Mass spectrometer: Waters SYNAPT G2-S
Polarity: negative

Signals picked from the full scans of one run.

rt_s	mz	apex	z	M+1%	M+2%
1023	187.042	3.5e2	-	-	-
1023	282.252	3.3e2	-	-	-
1023	310.148	3.0e2	-	-	-
1026	920.713	1.4e3	-	-	-
1026	976.892	9.0e2	-	-	-
1026	978.901	6.9e2	-	-	-
1026	1059.830	4.5e2	-	-	-
1026	292.948	4.1e2	-	-	-
1026	681.531	3.7e2	-	-	-
1026	666.060	3.6e2	-	-	-
1026	958.883	3.2e2	-	-	-
1030	1004.926	6.9e2	-	-	-
1030	873.705	4.7e2	-	-	-
1030	180.114	4.6e2	-	-	-
1030	994.898	4.2e2	-	-	-
1030	270.963	3.3e2	-	-	-
1033	946.880	6.1e2	-	-	-
1033	791.490	6.0e2	-	-	-
1033	136.892	5.5e2	-	-	-
1033	992.918	5.1e2	-	-	-
1033	274.961	4.0e2	-	-	-
1033	209.082	3.1e2	-	-	-
1033	215.165	3.0e2	-	-	-
1036	715.473	8.3e2	-	-	-
1036	987.792	7.2e2	-	-	-
1036	921.714	7.1e2	-	-	-
1036	724.505	5.4e2	-	-	-
1036	229.144	3.5e2	-	-	-
1036	1018.940	3.2e2	-	-	-
1036	1063.649	3.1e2	-	-	-
1039	264.161	1.1e3	-	-	-
1039	960.896	9.5e2	1	56	-
1039	194.082	4.7e2	-	-	-
1039	874.711	3.4e2	-	-	-
1039	382.178	2.9e2	-	-	-
1042	267.197	4.9e2	-	-	-
1042	341.206	2.9e2	-	-	-
1042	265.110	2.8e2	-	-	-
1046	311.185	5.9e2	-	-	-
1046	940.650	4.7e2	-	-	-
